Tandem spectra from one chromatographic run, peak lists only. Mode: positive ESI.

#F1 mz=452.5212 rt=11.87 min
280.263|14
281.267|4
311.259|100
312.261|25

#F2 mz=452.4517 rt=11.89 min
280.263|13
281.267|7
311.258|100
312.261|24

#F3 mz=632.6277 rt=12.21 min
222.094|7
250.126|100
251.129|23
252.123|9
262.125|5
276.139|5
278.121|22
279.123|9
320.130|5
372.198|7
384.199|5
396.197|14
412.191|7
414.210|9
424.193|11
442.205|21
443.204|6
460.213|14
461.217|5
479.338|5
495.475|7
543.313|7
560.316|18
578.329|11
596.339|36
597.344|10
614.349|12
615.351|5

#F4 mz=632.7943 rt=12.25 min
222.094|12
250.126|100
251.129|17
268.136|4
278.121|29
279.125|5
296.132|5
396.198|6
414.208|7
415.213|5
424.193|11
442.204|20
443.206|7
460.213|16
461.218|5
560.318|9
561.323|6
578.328|12
579.332|6
596.339|22
597.342|8
614.351|16
615.351|6

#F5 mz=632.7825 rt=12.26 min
222.095|19
249.121|5
250.126|100
251.127|15
252.123|6
268.133|5
276.140|6
278.121|43
279.125|6
320.129|6
354.188|6
382.181|8
396.198|9
406.184|5
414.208|8
424.194|17
442.205|24
443.208|7
460.214|20
478.224|7
542.307|8
560.317|11
561.320|6
578.326|22
596.339|34
597.342|18
614.352|21
615.354|7

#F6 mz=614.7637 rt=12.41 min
190.134|7
250.126|100
250.769|12
251.128|20
266.121|9
268.135|12
278.120|18
279.127|9
293.190|6
354.187|12
372.197|5
373.204|7
382.184|6
396.199|13
400.194|6
424.188|7
432.216|5
442.204|21
460.214|21
472.250|6
478.292|33
490.261|6
560.321|7
578.329|19
579.333|6
596.337|31
597.341|8

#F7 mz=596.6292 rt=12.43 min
250.126|100
251.130|23
268.137|16
278.120|29
354.188|23
355.192|20
372.200|40
396.196|17
478.291|15
479.301|16
578.329|36

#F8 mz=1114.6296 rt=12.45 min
250.125|9
278.120|10
460.216|8
560.317|6
578.328|9
579.331|6
596.338|75
597.342|29
598.340|10
614.350|100
615.353|41
616.350|12
654.342|4

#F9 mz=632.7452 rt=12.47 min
250.126|100
251.129|14
266.121|5
268.136|6
278.121|24
279.124|4
296.132|5
354.188|12
372.199|11
396.198|6
414.209|7
442.204|11
460.215|17
461.217|5
560.318|7
578.329|22
579.332|8
596.340|36
597.343|14
614.351|25
615.354|11

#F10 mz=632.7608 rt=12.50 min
250.126|100
251.129|13
266.120|8
268.136|7
278.121|27
279.124|4
296.131|5
354.187|12
372.198|15
384.197|4
396.199|6
414.209|6
424.193|6
442.203|9
454.238|4
460.214|17
461.217|5
560.318|9
578.329|17
579.332|8
596.340|40
597.343|11
614.350|30
615.353|11

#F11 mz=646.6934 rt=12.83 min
250.126|100
251.129|24
266.120|7
267.126|6
268.137|8
278.121|22
368.204|14
386.213|14
396.196|6
398.214|7
410.214|10
414.209|5
416.225|6
428.224|15
438.209|7
456.219|12
457.225|6
474.230|16
475.233|8
556.323|7
574.330|7
575.334|6
592.344|22
593.349|8
610.356|33
611.357|14
628.365|32
629.365|12

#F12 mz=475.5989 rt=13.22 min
159.117|45
173.133|42
183.117|51
185.132|51
187.148|54
195.116|36
197.133|52
199.148|51
201.165|55
209.132|54
211.148|70
213.164|56
215.144|44
217.158|33
223.148|41
225.162|40
229.159|52
241.159|35
269.153|35
285.149|53
287.164|38
297.185|38
303.158|39
343.191|48
421.272|42
439.284|84
457.293|100
458.296|37

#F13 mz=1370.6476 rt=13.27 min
187.148|6
191.143|7
193.159|21
225.112|6
241.195|6
247.133|9
287.163|13
297.183|9
315.194|10
325.180|11
343.191|16
361.201|14
421.272|26
439.283|100
440.287|25
441.288|6
455.278|16
456.282|6
457.293|55
458.297|15
877.557|10
878.565|6
895.570|27
896.572|15
911.565|8
913.582|20
914.582|11
1352.869|7

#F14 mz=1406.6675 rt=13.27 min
193.158|35
201.164|13
215.178|14
217.157|13
241.197|16
287.163|13
325.176|16
343.191|27
361.200|30
421.272|21
439.283|100
440.286|33
455.278|15
457.293|77
458.298|36
475.303|30
817.488|23
877.561|14
895.568|24
896.575|20
913.580|35
914.581|27
915.587|19
931.590|39
932.598|22
949.599|22
1369.880|14
1370.875|14

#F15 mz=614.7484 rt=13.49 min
173.133|4
250.126|100
251.128|20
252.123|5
266.120|9
268.136|25
278.120|17
279.124|6
311.199|5
372.196|6
414.207|4
430.202|5
442.204|23
443.207|7
460.214|45
461.216|13
462.217|4
560.318|4
578.326|14
579.332|6
596.338|68
597.342|36
598.342|9

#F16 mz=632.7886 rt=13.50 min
250.126|100
251.129|15
252.122|6
266.120|5
268.136|23
278.120|20
296.131|4
372.198|5
442.203|22
443.206|5
460.215|40
461.216|11
560.318|4
578.328|11
579.332|4
596.339|45
597.342|21
598.341|6
614.350|22
615.353|10

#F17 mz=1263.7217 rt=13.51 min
460.214|5
596.339|49
597.342|18
598.342|5
614.350|100
615.353|36
616.352|12

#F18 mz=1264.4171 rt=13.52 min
596.340|46
597.342|16
598.341|5
614.351|100
615.353|41
616.353|11

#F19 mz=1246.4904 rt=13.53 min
596.339|13
597.342|7
614.349|100
615.353|41
616.352|12

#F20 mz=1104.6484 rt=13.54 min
250.126|6
460.213|12
578.327|6
596.339|63
597.342|29
598.341|8
614.349|100
615.353|42
616.351|11

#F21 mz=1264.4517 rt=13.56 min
596.339|43
597.342|18
598.341|5
614.350|100
615.353|40
616.352|11
632.360|7

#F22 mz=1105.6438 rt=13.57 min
250.126|5
278.122|5
460.216|10
495.475|10
578.329|8
596.339|68
597.341|31
598.343|10
614.349|100
615.351|43
616.353|17

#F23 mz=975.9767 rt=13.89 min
499.301|100
500.304|31
501.307|13
529.211|11
530.215|5
532.204|6

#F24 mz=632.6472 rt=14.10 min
189.127|12
250.126|100
251.130|13
266.120|18
267.126|7
268.137|9
278.120|26
296.129|7
354.188|15
358.183|8
372.198|17
373.200|9
396.196|7
400.194|8
402.210|6
414.206|7
430.203|13
442.203|11
460.215|17
495.476|9
560.317|21
561.321|7
578.328|47
579.330|21
596.339|73
597.342|27
598.344|16
614.350|8

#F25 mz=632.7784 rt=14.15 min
250.126|100
251.129|15
266.121|15
267.127|10
268.135|20
278.121|34
279.122|8
296.130|14
354.188|18
355.190|6
372.197|22
384.198|11
400.194|12
402.211|9
424.192|8
430.204|14
442.203|12
460.213|17
560.316|20
561.322|9
578.328|41
579.331|19
580.334|7
596.340|71
597.342|28
598.344|7
614.350|11
615.350|7

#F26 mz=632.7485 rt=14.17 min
250.126|100
251.128|17
266.122|11
267.129|10
268.135|9
278.120|27
296.131|11
354.188|19
355.190|8
372.198|30
384.198|9
400.191|8
402.210|10
412.190|8
430.204|18
442.205|11
443.205|8
454.238|11
460.213|15
495.474|23
542.306|9
560.318|17
578.328|45
579.331|19
596.339|79
597.341|35
598.341|11
614.351|11

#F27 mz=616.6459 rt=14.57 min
177.091|5
250.126|84
251.128|18
252.122|5
266.121|11
267.128|5
268.136|26
269.139|5
278.122|11
296.131|5
320.133|7
354.188|4
372.198|10
398.213|5
426.208|37
427.211|8
444.220|100
445.222|26
446.220|11
462.229|6
544.321|7
562.331|10
563.335|6
580.344|25
581.347|10
598.354|58
599.357|29
600.356|8

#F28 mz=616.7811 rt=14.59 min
250.126|86
251.130|14
266.120|12
267.128|5
268.136|28
269.139|6
278.121|14
296.130|8
372.198|9
398.214|5
408.197|5
426.209|33
427.211|10
444.219|100
445.222|31
446.218|6
544.322|5
562.332|9
563.338|5
580.343|23
581.347|8
598.355|67
599.357|26
600.358|10

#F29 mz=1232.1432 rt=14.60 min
444.219|18
445.223|7
580.344|18
581.346|8
598.355|100
599.358|42
600.359|10

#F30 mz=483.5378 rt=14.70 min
290.151|10
313.274|7
325.213|10
369.201|7
387.214|100
388.216|26
389.219|7
421.306|5
422.312|4

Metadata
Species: Sorangium cellulosum
MS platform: maXis 4G
Sample: method: SPL-MS2; extract: culture extract; medium: H medium; strain: So ceGT47
Study: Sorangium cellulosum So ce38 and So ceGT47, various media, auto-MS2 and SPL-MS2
